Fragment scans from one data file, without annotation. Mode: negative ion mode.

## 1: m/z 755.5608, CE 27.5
61.9884 = 11
211.7637 = 5
277.2169 = 12
332.1534 = 5
455.3553 = 100
569.0114 = 6
667.0439 = 6
755.5596 = 48

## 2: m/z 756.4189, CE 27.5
61.9883 = 100

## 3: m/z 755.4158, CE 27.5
58.9561 = 59
116.0432 = 72
170.0896 = 77
174.8201 = 77
272.9856 = 81
281.9204 = 79
470.8536 = 100
499.1727 = 100

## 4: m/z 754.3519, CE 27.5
59.0139 = 2
61.9884 = 100

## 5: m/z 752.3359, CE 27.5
61.9884 = 100

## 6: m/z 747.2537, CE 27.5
59.0139 = 100
455.1727 = 5
473.1859 = 7
496.1382 = 4
512.1333 = 13
526.1508 = 16
613.1966 = 3
614.2036 = 77
646.1950 = 9
687.2327 = 5
747.2532 = 53

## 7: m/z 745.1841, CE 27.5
59.0139 = 4
60.9931 = 21
61.9884 = 2
71.0138 = 2
88.9881 = 100
173.0455 = 3
191.0562 = 2
209.1179 = 2

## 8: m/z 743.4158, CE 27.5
70.9929 = 7
78.9593 = 37
152.9964 = 50
197.2408 = 8
253.2164 = 13
255.2325 = 14
279.2328 = 100
355.9835 = 9
419.4691 = 9
463.5251 = 7
507.2730 = 71
541.1793 = 9

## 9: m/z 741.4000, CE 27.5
63.0103 = 74
351.9067 = 79
437.8011 = 90
533.6756 = 85
718.9465 = 100

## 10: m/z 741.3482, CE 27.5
59.0140 = 2
61.9883 = 2
92.1080 = 5
121.0298 = 24
209.1187 = 100
227.1285 = 15
253.0922 = 3
445.2103 = 7
522.2172 = 2
559.2766 = 7
637.3240 = 7
673.3441 = 2
741.3486 = 39

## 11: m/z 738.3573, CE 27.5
59.0139 = 5
61.9884 = 100
278.2209 = 2

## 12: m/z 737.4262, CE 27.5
62.9866 = 6
112.9225 = 7
117.1416 = 8
145.8763 = 8
209.1184 = 59
227.1311 = 9
253.0928 = 9
255.2334 = 100
260.2706 = 8
737.4268 = 31

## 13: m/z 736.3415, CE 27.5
61.9884 = 100
145.0299 = 2
209.1189 = 2

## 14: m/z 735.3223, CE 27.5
99.9258 = 10
116.9286 = 100
117.0193 = 3

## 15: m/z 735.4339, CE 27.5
59.0139 = 100
116.9286 = 25

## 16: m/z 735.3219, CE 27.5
99.9260 = 9
116.9287 = 100

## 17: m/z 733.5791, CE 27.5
277.2180 = 4
455.3541 = 100

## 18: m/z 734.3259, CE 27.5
61.9884 = 100
209.1191 = 2

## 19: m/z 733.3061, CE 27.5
78.9592 = 4
96.9600 = 15
99.9258 = 32
100.9337 = 6
114.9341 = 3
115.9209 = 100
116.9287 = 17
119.0503 = 4
145.0297 = 6
361.4377 = 3
428.4567 = 3
581.5966 = 3
587.3801 = 3
733.3051 = 52

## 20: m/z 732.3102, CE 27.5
61.9884 = 100
209.1188 = 3

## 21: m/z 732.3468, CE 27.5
61.9884 = 100

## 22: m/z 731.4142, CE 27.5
61.9884 = 100
80.8957 = 5
104.8493 = 5
105.8649 = 5
255.2344 = 10
257.7318 = 6
318.2316 = 6

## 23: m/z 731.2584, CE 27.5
51.9518 = 2
59.0139 = 100
61.9885 = 3
111.9961 = 3
211.9628 = 4
496.1353 = 5
539.1575 = 4
553.1702 = 4
598.2089 = 6
630.2022 = 5
671.2361 = 22
731.2579 = 84

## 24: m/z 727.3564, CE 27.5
59.0139 = 8
61.9884 = 3
71.0138 = 4
101.0246 = 2
113.0248 = 3
121.0296 = 100
135.0453 = 36
401.1242 = 5
545.2978 = 22
667.3400 = 2

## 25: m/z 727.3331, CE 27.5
59.0140 = 12
61.9884 = 15
116.9286 = 17
287.7724 = 12
303.7928 = 12
487.3445 = 52
645.3328 = 100

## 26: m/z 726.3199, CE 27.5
61.9884 = 100

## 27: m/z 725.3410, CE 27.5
59.0139 = 7
71.0138 = 5
121.0296 = 100
135.0457 = 3
543.2804 = 3

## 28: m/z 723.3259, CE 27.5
59.0139 = 5
71.0140 = 4
88.9882 = 2
121.0296 = 100
135.0457 = 2
209.1181 = 2
541.2676 = 3

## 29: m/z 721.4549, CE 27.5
59.0139 = 100

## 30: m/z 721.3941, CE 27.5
56.0364 = 12
59.0140 = 21
78.9592 = 39
152.9961 = 94
181.1240 = 20
207.1029 = 30
225.1134 = 100
485.1775 = 94
721.3940 = 33

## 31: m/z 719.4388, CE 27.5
59.0139 = 100
209.1182 = 7
323.3438 = 2
646.8344 = 2
692.3818 = 3

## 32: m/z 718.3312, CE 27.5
61.9884 = 100
209.1194 = 3
210.1221 = 2

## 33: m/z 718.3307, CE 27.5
61.9884 = 100
209.1187 = 3

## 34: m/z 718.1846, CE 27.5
61.9884 = 100
117.0348 = 3
145.0298 = 10

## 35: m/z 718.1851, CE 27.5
61.9884 = 100
117.0349 = 2
145.0298 = 7

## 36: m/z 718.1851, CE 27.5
61.9884 = 100
145.0297 = 6

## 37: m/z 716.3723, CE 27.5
61.9884 = 100

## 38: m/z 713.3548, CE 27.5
55.0270 = 20
59.0138 = 29
61.9884 = 41
68.9751 = 23
92.1007 = 31
282.0817 = 26
397.1351 = 50
713.3448 = 100

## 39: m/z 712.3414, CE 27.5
61.9884 = 100

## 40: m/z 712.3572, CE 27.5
59.0139 = 6
61.9884 = 100
121.0296 = 4

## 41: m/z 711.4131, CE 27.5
61.9884 = 15
99.9258 = 4
116.9287 = 40
117.0348 = 16
119.0503 = 25
121.0296 = 37
145.0297 = 100
163.0401 = 14
469.3353 = 6
633.3810 = 67
651.3936 = 13

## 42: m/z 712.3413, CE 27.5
61.9884 = 100

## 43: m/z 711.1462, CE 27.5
59.0139 = 2
75.0087 = 4
78.9591 = 2
79.9575 = 2
96.9602 = 100
119.0504 = 5
145.0297 = 2
163.0404 = 3
177.0408 = 2
533.2969 = 2

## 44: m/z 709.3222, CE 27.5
59.0140 = 100
61.9883 = 34
121.0299 = 23
135.0458 = 25
159.8674 = 18
211.1346 = 38
449.0607 = 20
526.0414 = 19

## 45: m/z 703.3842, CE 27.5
61.9884 = 100
69.4702 = 57
106.6480 = 60
175.5332 = 61
220.4169 = 62
370.6187 = 67
703.3835 = 81

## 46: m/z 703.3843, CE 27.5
53.9722 = 26
61.9884 = 27
92.1013 = 100
152.9957 = 29
501.9792 = 27
636.9917 = 30
642.0668 = 26

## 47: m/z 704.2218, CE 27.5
59.0139 = 24
61.9884 = 100
483.1537 = 5
484.1568 = 6
498.1726 = 3
557.1920 = 5
558.1937 = 10
574.1595 = 2
575.1578 = 4
589.1747 = 2
643.2275 = 2
644.2288 = 6

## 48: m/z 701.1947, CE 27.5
71.0139 = 17
115.0039 = 9
121.0297 = 100
237.0409 = 13

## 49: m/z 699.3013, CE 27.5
55.0122 = 48
57.9369 = 54
61.9885 = 100
245.1985 = 58
298.3026 = 58
392.0130 = 67
504.6787 = 59

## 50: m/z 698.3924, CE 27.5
61.9884 = 100

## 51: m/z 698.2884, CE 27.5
59.0138 = 5
61.9883 = 100
134.8947 = 6

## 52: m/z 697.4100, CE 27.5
61.9885 = 79
84.8802 = 5
118.8762 = 6
161.0246 = 9
287.1174 = 6
634.3909 = 9
697.4117 = 100

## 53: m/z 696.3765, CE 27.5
61.9883 = 100
117.0345 = 4
119.0503 = 7
121.0296 = 11
145.0297 = 19
146.0332 = 5
498.3320 = 3
617.3859 = 7
618.3896 = 18
635.3973 = 2
636.3990 = 7

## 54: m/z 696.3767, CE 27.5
61.9884 = 100
636.4001 = 2

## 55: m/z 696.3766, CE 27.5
61.9884 = 100
636.4003 = 3

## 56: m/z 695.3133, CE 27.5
59.0139 = 100
78.9590 = 6
695.3137 = 27

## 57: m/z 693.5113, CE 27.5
221.1550 = 100
471.3492 = 30

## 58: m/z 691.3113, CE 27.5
59.0139 = 6
61.9884 = 13
64.0629 = 3
78.9593 = 11
87.9412 = 3
116.9287 = 7
118.1357 = 3
128.9286 = 3
152.9961 = 5
209.1186 = 100
227.1294 = 16
253.0930 = 4
445.0438 = 3
691.3132 = 19

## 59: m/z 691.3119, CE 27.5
59.0140 = 19
61.9885 = 17
78.9593 = 7
83.0505 = 4
92.1004 = 5
116.9286 = 3
121.0292 = 3
209.1189 = 100
227.1292 = 7
235.0820 = 5
591.3298 = 4
631.3948 = 4
641.2620 = 3
691.3105 = 14

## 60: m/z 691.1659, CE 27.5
59.0139 = 7
96.9601 = 3
117.0347 = 32
145.0297 = 100
655.1896 = 10

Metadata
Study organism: Prunus persica
Instrument: Q Exactive
Study: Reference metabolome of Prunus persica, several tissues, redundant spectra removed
